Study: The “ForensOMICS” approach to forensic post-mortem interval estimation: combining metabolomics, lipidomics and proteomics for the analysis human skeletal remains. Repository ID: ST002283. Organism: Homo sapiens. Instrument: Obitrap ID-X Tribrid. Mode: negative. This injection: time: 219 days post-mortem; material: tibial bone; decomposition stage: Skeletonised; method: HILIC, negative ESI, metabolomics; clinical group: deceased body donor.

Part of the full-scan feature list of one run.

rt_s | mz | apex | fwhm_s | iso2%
356 | 570.471 | 1.2e5 | 6 | -
356 | 560.443 | 7.7e4 | 6 | -
356 | 587.462 | 5.7e4 | 5 | -
356 | 627.445 | 2.8e4 | 8 | -
356 | 639.529 | 3.4e4 | 9 | -
356 | 684.450 | 3.1e4 | 6 | -
356 | 724.870 | 3.0e4 | 43 | -
358 | 873.592 | 6.1e4 | 7 | -
358 | 822.595 | 5.7e4 | 7 | -
358 | 625.150 | 2.8e4 | 61 | -
359 | 769.545 | 1.5e5 | 6 | 21
359 | 763.573 | 8.2e4 | 34 | -
359 | 837.534 | 4.5e4 | 7 | -
359 | 894.566 | 4.0e4 | 7 | -
359 | 553.329 | 2.7e4 | 25 | -
359 | 919.581 | 1.2e5 | 8 | -
359 | 758.539 | 6.0e4 | 6 | -
359 | 893.563 | 3.0e4 | 6 | -
360 | 1172.767 | 1.4e5 | 7 | 70
360 | 1182.796 | 8.9e4 | 7 | 28
360 | 1136.790 | 8.7e4 | 7 | 32
360 | 1149.754 | 3.2e4 | 6 | -
360 | 721.500 | 8.0e4 | 6 | -
360 | 934.661 | 7.7e4 | 6 | -
360 | 779.587 | 6.8e4 | 6 | -
360 | 1157.783 | 6.7e4 | 6 | -
360 | 847.566 | 5.7e4 | 5 | -
360 | 682.490 | 4.5e4 | 7 | 46
360 | 742.461 | 4.3e4 | 6 | -
360 | 874.595 | 2.9e4 | 8 | -
361 | 582.471 | 1.3e5 | 7 | -
361 | 1110.774 | 8.4e4 | 7 | -
361 | 646.514 | 7.0e4 | 6 | -
361 | 583.434 | 6.9e4 | 6 | -
361 | 656.883 | 4.5e4 | 111 | -
361 | 1146.751 | 1.4e5 | 7 | 48
361 | 823.531 | 1.2e5 | 7 | 14
361 | 572.442 | 7.8e4 | 6 | 33
361 | 665.545 | 7.5e4 | 6 | -
361 | 599.461 | 4.8e4 | 7 | -
361 | 806.496 | 3.1e4 | 6 | -
361 | 786.840 | 2.9e4 | 17 | -
361 | 584.484 | 2.9e4 | 7 | -
361 | 616.518 | 2.8e4 | 6 | -
363 | 1156.780 | 5.9e4 | 7 | -
363 | 808.577 | 1.4e5 | 5 | 15
363 | 1155.683 | 1.3e5 | 6 | 68
363 | 1165.711 | 8.1e4 | 5 | -
363 | 923.591 | 8.0e4 | 7 | 21
363 | 830.598 | 6.1e4 | 6 | -
363 | 671.463 | 5.8e4 | 15 | -
363 | 583.475 | 5.7e4 | 6 | -
363 | 1111.777 | 5.0e4 | 8 | -
363 | 615.518 | 5.0e4 | 3 | -
363 | 774.375 | 4.2e4 | 32 | -
363 | 647.517 | 3.8e4 | 7 | -
363 | 696.448 | 3.6e4 | 6 | -
363 | 750.524 | 3.2e4 | 9 | -
363 | 797.397 | 2.8e4 | 28 | -
364 | 859.574 | 1.2e5 | 6 | -
364 | 745.581 | 3.5e4 | 5 | -
364 | 730.545 | 3.2e4 | 10 | -
364 | 502.409 | 2.9e4 | 6 | -
364 | 505.460 | 2.8e4 | 26 | -
365 | 765.571 | 1.6e5 | 6 | -
365 | 598.503 | 7.5e4 | 7 | -
365 | 879.549 | 4.9e4 | 7 | -
365 | 588.474 | 4.1e4 | 5 | -
365 | 1139.696 | 9.8e4 | 6 | 40
365 | 615.493 | 3.4e4 | 6 | -
365 | 712.481 | 2.8e4 | 6 | -
366 | 755.543 | 8.8e4 | 6 | 29
366 | 815.502 | 7.6e4 | 6 | 21
366 | 665.510 | 7.3e4 | 6 | -
366 | 841.517 | 5.9e4 | 8 | -
366 | 652.496 | 3.8e4 | 6 | -
366 | 831.548 | 3.5e4 | 7 | 95
366 | 909.505 | 3.3e4 | 6 | -
366 | 890.709 | 2.9e4 | 3 | -
366 | 572.487 | 1.2e5 | 11 | -
366 | 766.577 | 1.1e5 | 6 | -
366 | 1131.728 | 1.0e5 | 8 | 31
366 | 601.387 | 9.6e4 | 6 | -
366 | 799.718 | 8.7e4 | 7 | 23
366 | 1124.702 | 7.9e4 | 7 | -
366 | 913.804 | 7.8e4 | 4 | -
366 | 602.498 | 5.3e4 | 6 | -
366 | 686.467 | 4.9e4 | 12 | -
366 | 592.469 | 4.7e4 | 6 | -
366 | 536.436 | 4.0e4 | 6 | -
366 | 883.489 | 3.5e4 | 7 | -
366 | 871.757 | 3.4e4 | 3 | -
366 | 1148.719 | 3.3e4 | 6 | -
366 | 563.502 | 3.0e4 | 10 | -
367 | 589.477 | 5.6e4 | 8 | -
367 | 1059.705 | 2.7e4 | 10 | -
368 | 562.458 | 5.8e4 | 13 | 34
368 | 697.480 | 3.1e4 | 11 | -
368 | 849.546 | 1.6e5 | 7 | 20
368 | 535.432 | 9.6e4 | 6 | -
368 | 831.616 | 4.5e4 | 7 | -
368 | 990.242 | 3.9e4 | 5 | 65
368 | 691.562 | 2.8e4 | 5 | -
369 | 603.420 | 4.4e4 | 6 | -
370 | 1020.218 | 8.4e4 | 5 | 43
370 | 1019.216 | 7.8e4 | 6 | -
370 | 657.495 | 4.2e4 | 6 | -
370 | 634.466 | 3.8e4 | 6 | -
370 | 439.413 | 3.6e4 | 8 | -
370 | 481.461 | 3.0e4 | 8 | -
371 | 646.554 | 2.7e4 | 7 | -
372 | 609.518 | 1.1e5 | 7 | -
372 | 703.537 | 9.8e4 | 6 | -
372 | 540.461 | 9.0e4 | 5 | -
372 | 1056.242 | 3.1e4 | 4 | -
372 | 817.603 | 2.8e4 | 13 | -
373 | 575.429 | 3.8e4 | 9 | -
373 | 557.451 | 3.8e4 | 6 | -
373 | 762.455 | 2.7e4 | 19 | -
373 | 641.512 | 7.1e4 | 5 | -
373 | 530.433 | 4.1e4 | 7 | -
373 | 762.570 | 3.5e4 | 6 | -
374 | 767.541 | 4.2e4 | 6 | -
374 | 582.471 | 3.8e4 | 6 | -
375 | 700.484 | 8.4e4 | 8 | -
375 | 541.464 | 4.1e4 | 6 | -
375 | 672.530 | 3.9e4 | 4 | -
375 | 602.497 | 3.4e4 | 6 | -
375 | 725.606 | 2.8e4 | 6 | -
375 | 586.503 | 1.4e5 | 6 | -
375 | 1053.655 | 7.0e4 | 6 | 28
375 | 603.494 | 6.6e4 | 5 | -
375 | 730.464 | 2.8e4 | 2 | -
376 | 576.474 | 7.6e4 | 6 | 35
376 | 684.450 | 3.0e4 | 4 | -
376 | 1053.780 | 2.7e4 | 10 | -
376 | 560.443 | 1.1e5 | 5 | -
376 | 839.521 | 3.0e4 | 9 | -
377 | 1169.698 | 7.8e4 | 6 | 74
377 | 696.551 | 3.7e4 | 6 | -
377 | 917.585 | 7.9e4 | 7 | -
377 | 1179.727 | 7.3e4 | 5 | -
377 | 587.462 | 6.3e4 | 7 | -
377 | 905.531 | 4.0e4 | 10 | -
377 | 1171.798 | 3.6e4 | 6 | -
377 | 733.580 | 2.8e4 | 7 | -
377 | 742.500 | 2.8e4 | 14 | -
378 | 1153.711 | 1.4e5 | 6 | 25
378 | 472.399 | 1.0e5 | 5 | -
378 | 1124.790 | 6.5e4 | 6 | -
378 | 899.610 | 5.4e4 | 10 | -
378 | 706.500 | 4.7e4 | 7 | -
378 | 971.668 | 3.6e4 | 6 | -
378 | 820.516 | 3.4e4 | 6 | -
378 | 1054.781 | 2.9e4 | 7 | -
378 | 789.545 | 7.6e4 | 6 | -
378 | 849.628 | 7.2e4 | 7 | -
378 | 847.573 | 6.4e4 | 7 | -
378 | 1161.770 | 5.8e4 | 6 | 47
378 | 726.547 | 5.2e4 | 4 | -
379 | 908.529 | 6.1e4 | 6 | -
380 | 598.503 | 5.1e4 | 6 | -
380 | 561.447 | 8.2e4 | 11 | -
380 | 682.490 | 6.4e4 | 6 | -
381 | 629.435 | 3.2e4 | 13 | -
381 | 1127.551 | 2.8e4 | 5 | -
382 | 1059.565 | 6.4e4 | 6 | -
382 | 825.734 | 5.4e4 | 7 | -
382 | 495.322 | 4.0e4 | 6 | -
382 | 597.427 | 3.4e4 | 6 | -
382 | 678.510 | 3.4e4 | 10 | -
382 | 594.508 | 3.3e4 | 7 | -
382 | 1103.246 | 3.2e4 | 5 | -
382 | 981.549 | 3.0e4 | 6 | -
382 | 607.455 | 1.5e5 | 6 | -
382 | 688.489 | 1.5e5 | 6 | 13
382 | 906.612 | 9.3e4 | 7 | -
382 | 562.457 | 9.1e4 | 6 | 30
382 | 708.551 | 7.6e4 | 6 | -
382 | 913.562 | 7.5e4 | 7 | 49
382 | 646.514 | 6.6e4 | 6 | -
382 | 939.819 | 4.9e4 | 10 | -
383 | 572.487 | 1.5e5 | 6 | 10
383 | 775.591 | 1.1e5 | 6 | 16
383 | 686.464 | 4.3e4 | 4 | -
383 | 486.414 | 3.3e4 | 5 | -
384 | 589.477 | 5.8e4 | 6 | -
384 | 945.595 | 3.6e4 | 8 | -
384 | 377.242 | 2.9e4 | 10 | -
384 | 821.589 | 7.0e4 | 7 | -
384 | 648.493 | 6.6e4 | 7 | -
384 | 709.554 | 3.8e4 | 6 | -
384 | 488.892 | 2.7e4 | 31 | -
385 | 805.665 | 7.8e4 | 4 | -
385 | 1135.712 | 5.3e4 | 6 | 63
386 | 576.474 | 1.6e5 | 5 | 35
386 | 674.474 | 1.4e5 | 6 | -
386 | 1186.782 | 1.2e5 | 5 | 55
386 | 700.485 | 1.1e5 | 7 | 23
386 | 1119.726 | 1.1e5 | 5 | -
386 | 743.617 | 1.0e5 | 16 | -
386 | 1160.766 | 9.8e4 | 5 | -
386 | 761.530 | 9.1e4 | 8 | -
386 | 1051.734 | 7.1e4 | 5 | 27
386 | 1196.811 | 6.4e4 | 5 | -
386 | 1150.805 | 6.3e4 | 6 | -
386 | 1041.705 | 6.3e4 | 4 | 44
386 | 654.490 | 4.7e4 | 5 | -
386 | 684.338 | 4.5e4 | 9 | -
386 | 766.577 | 4.5e4 | 5 | -
386 | 1013.494 | 3.9e4 | 5 | -
386 | 1169.699 | 3.8e4 | 6 | -
386 | 469.127 | 3.2e4 | 12 | -
386 | 1179.726 | 3.1e4 | 3 | -
386 | 821.545 | 2.9e4 | 5 | -
387 | 737.534 | 8.8e4 | 6 | 50
387 | 603.493 | 8.6e4 | 6 | -
387 | 805.520 | 5.3e4 | 6 | 43
387 | 799.526 | 5.2e4 | 5 | -
387 | 1170.795 | 5.1e4 | 5 | -
387 | 606.472 | 4.0e4 | 10 | -
387 | 1087.498 | 3.8e4 | 7 | -
387 | 688.541 | 2.9e4 | 7 | -
387 | 951.523 | 1.0e5 | 7 | -
387 | 1162.767 | 4.3e4 | 7 | -
388 | 639.427 | 9.5e4 | 6 | -
388 | 578.365 | 8.9e4 | 5 | -
388 | 765.573 | 6.6e4 | 9 | -
388 | 607.491 | 5.0e4 | 4 | -
388 | 744.620 | 4.7e4 | 16 | -
388 | 873.507 | 4.5e4 | 5 | 37
388 | 945.506 | 4.1e4 | 5 | -
388 | 681.559 | 3.9e4 | 7 | -
388 | 863.567 | 3.2e4 | 6 | -
388 | 1095.683 | 3.0e4 | 7 | -
388 | 625.260 | 2.8e4 | 10 | -
388 | 589.445 | 1.1e5 | 7 | -
388 | 847.557 | 7.5e4 | 5 | -
388 | 1019.511 | 6.0e4 | 6 | -
388 | 687.538 | 5.8e4 | 6 | -
388 | 877.519 | 4.4e4 | 5 | -
388 | 601.521 | 3.8e4 | 5 | -
388 | 732.560 | 3.2e4 | 6 | -
389 | 714.505 | 3.3e4 | 7 | -
389 | 794.552 | 3.3e4 | 6 | -
390 | 860.635 | 8.2e4 | 6 | -
390 | 680.556 | 7.1e4 | 7 | -
390 | 1067.795 | 6.2e4 | 6 | -
390 | 864.647 | 6.1e4 | 7 | -
390 | 1020.514 | 4.3e4 | 6 | -
391 | 985.683 | 4.7e4 | 7 | -
391 | 849.547 | 4.5e4 | 8 | -
391 | 885.596 | 3.5e4 | 7 | -
391 | 520.479 | 8.7e4 | 20 | -
391 | 481.461 | 7.2e4 | 7 | -
391 | 913.624 | 6.8e4 | 13 | -
391 | 855.538 | 6.0e4 | 7 | -
391 | 776.542 | 5.7e4 | 6 | -
391 | 919.542 | 4.9e4 | 5 | -
391 | 853.539 | 4.8e4 | 8 | -
391 | 832.599 | 4.6e4 | 3 | -
391 | 955.593 | 3.1e4 | 6 | -
392 | 664.477 | 1.3e5 | 6 | -
392 | 863.644 | 1.1e5 | 6 | -
392 | 931.601 | 8.6e4 | 7 | -
392 | 773.530 | 3.9e4 | 5 | -
392 | 654.448 | 3.1e4 | 6 | -
392 | 838.549 | 4.3e4 | 4 | -
392 | 1178.781 | 3.6e4 | 7 | -
392 | 850.550 | 3.2e4 | 5 | -
393 | 760.555 | 1.5e5 | 5 | -
393 | 861.589 | 1.1e5 | 5 | -
393 | 645.528 | 4.1e4 | 7 | -
393 | 814.597 | 3.3e4 | 6 | -
393 | 742.605 | 3.1e4 | 7 | -
393 | 747.596 | 3.0e4 | 5 | -
393 | 854.541 | 2.8e4 | 8 | -
393 | 545.492 | 4.5e4 | 25 | -
394 | 802.558 | 1.2e5 | 7 | 18
394 | 937.605 | 1.1e5 | 8 | -
394 | 596.487 | 4.5e4 | 7 | -
394 | 641.512 | 6.0e4 | 9 | 37
394 | 832.612 | 3.8e4 | 5 | -
394 | 660.514 | 3.0e4 | 7 | -
395 | 630.529 | 3.8e4 | 4 | -
395 | 1157.698 | 2.7e4 | 6 | -
395 | 662.510 | 8.4e4 | 6 | -
395 | 773.577 | 6.9e4 | 7 | -
395 | 598.502 | 6.5e4 | 6 | -
396 | 659.511 | 9.5e4 | 7 | -
396 | 588.473 | 3.8e4 | 7 | -
397 | 662.472 | 7.2e4 | 6 | -
397 | 874.713 | 5.0e4 | 11 | -
397 | 700.593 | 3.9e4 | 15 | -
397 | 687.495 | 3.9e4 | 5 | -
397 | 1158.701 | 3.0e4 | 4 | -
397 | 692.466 | 2.7e4 | 5 | -
397 | 661.467 | 8.4e4 | 5 | -
397 | 949.605 | 4.8e4 | 10 | -
398 | 777.576 | 3.9e4 | 6 | -
398 | 603.493 | 3.6e4 | 9 | -
398 | 749.531 | 2.9e4 | 5 | -
398 | 743.487 | 2.8e4 | 6 | -
398 | 835.606 | 1.4e5 | 8 | -
398 | 959.610 | 7.9e4 | 6 | 36
398 | 862.624 | 3.1e4 | 8 | -
398 | 1135.711 | 2.9e4 | 15 | -
399 | 669.544 | 3.7e4 | 9 | -
399 | 584.487 | 2.8e4 | 5 | -
399 | 578.365 | 8.8e4 | 6 | -
399 | 612.518 | 5.2e4 | 8 | -
399 | 847.640 | 4.8e4 | 6 | -
400 | 776.586 | 2.8e4 | 8 | -
401 | 829.668 | 4.5e4 | 5 | -
401 | 602.489 | 3.8e4 | 6 | -
401 | 813.717 | 3.2e4 | 6 | -
401 | 629.509 | 3.1e4 | 7 | -
401 | 814.719 | 2.8e4 | 5 | -
401 | 1136.716 | 2.8e4 | 9 | -
401 | 798.424 | 2.7e4 | 9 | -
401 | 782.561 | 3.0e4 | 6 | -
401 | 367.356 | 2.7e4 | 8 | -
402 | 820.512 | 1.2e5 | 6 | -
402 | 824.463 | 5.7e4 | 6 | -
402 | 683.544 | 3.3e4 | 5 | -
402 | 521.456 | 3.0e4 | 5 | -
402 | 786.571 | 9.7e4 | 6 | 24
402 | 723.525 | 6.9e4 | 5 | -
402 | 1174.781 | 3.0e4 | 9 | -
403 | 756.476 | 1.3e5 | 6 | -
404 | 481.461 | 1.2e5 | 6 | -
404 | 821.514 | 7.6e4 | 6 | -
404 | 702.505 | 5.1e4 | 6 | -
404 | 781.559 | 3.7e4 | 9 | -
404 | 783.495 | 3.6e4 | 6 | -
404 | 1123.709 | 3.4e4 | 6 | -
404 | 1109.698 | 2.7e4 | 5 | -
404 | 679.560 | 1.2e5 | 6 | 13
404 | 741.600 | 6.6e4 | 10 | -
404 | 962.692 | 5.2e4 | 6 | -
404 | 850.477 | 3.9e4 | 5 | -
405 | 782.492 | 8.2e4 | 6 | -
405 | 605.334 | 7.6e4 | 25 | -
405 | 581.523 | 5.9e4 | 5 | -
405 | 622.464 | 5.6e4 | 6 | -
405 | 710.464 | 5.1e4 | 7 | -
405 | 687.430 | 3.2e4 | 33 | -
405 | 728.520 | 3.0e4 | 7 | -
405 | 467.303 | 2.9e4 | 39 | -
405 | 615.492 | 2.7e4 | 7 | -
406 | 773.539 | 1.5e5 | 6 | 12
406 | 613.477 | 7.6e4 | 6 | -
406 | 495.476 | 8.5e4 | 7 | -
406 | 695.500 | 4.1e4 | 5 | -
406 | 664.475 | 3.2e4 | 5 | -
407 | 676.485 | 1.0e5 | 8 | -
407 | 761.531 | 8.5e4 | 5 | -
407 | 841.527 | 7.3e4 | 5 | -
407 | 573.482 | 4.5e4 | 5 | -
407 | 828.573 | 4.0e4 | 7 | -
407 | 909.513 | 3.2e4 | 5 | -
408 | 546.464 | 5.4e4 | 5 | -
408 | 670.465 | 4.5e4 | 6 | -
408 | 639.530 | 3.6e4 | 5 | -
408 | 733.438 | 3.5e4 | 14 | -
408 | 711.466 | 3.2e4 | 5 | -
408 | 787.546 | 1.4e5 | 5 | -
408 | 556.490 | 1.1e5 | 6 | -
408 | 574.458 | 9.4e4 | 5 | 29
408 | 668.506 | 7.3e4 | 5 | -
408 | 601.477 | 4.3e4 | 6 | -
409 | 584.487 | 1.5e5 | 6 | -
409 | 734.532 | 1.0e5 | 5 | 25
409 | 521.492 | 5.6e4 | 6 | -
409 | 570.507 | 4.2e4 | 6 | -
409 | 698.464 | 3.4e4 | 6 | -
409 | 633.503 | 8.5e4 | 6 | -
409 | 730.490 | 7.9e4 | 5 | -
409 | 817.566 | 7.7e4 | 6 | -
409 | 812.548 | 5.7e4 | 5 | -
409 | 684.501 | 4.2e4 | 6 | -
409 | 797.590 | 4.0e4 | 12 | -
409 | 1074.584 | 3.7e4 | 6 | -
409 | 885.553 | 3.4e4 | 5 | -
409 | 863.562 | 3.4e4 | 10 | -
409 | 522.495 | 3.2e4 | 5 | -
409 | 753.601 | 3.0e4 | 10 | -
409 | 655.525 | 2.9e4 | 6 | -
409 | 601.376 | 2.8e4 | 13 | -
410 | 807.620 | 8.7e4 | 8 | -
410 | 516.425 | 4.0e4 | 5 | -
410 | 790.557 | 3.5e4 | 8 | -
410 | 995.565 | 3.2e4 | 6 | -
410 | 718.551 | 3.1e4 | 5 | -
410 | 1085.214 | 3.4e4 | 10 | 76
411 | 1073.580 | 7.1e4 | 5 | -
411 | 900.730 | 4.0e4 | 12 | -
412 | 646.479 | 1.1e5 | 6 | 30
412 | 927.578 | 9.2e4 | 6 | 51
412 | 1141.567 | 3.4e4 | 7 | -
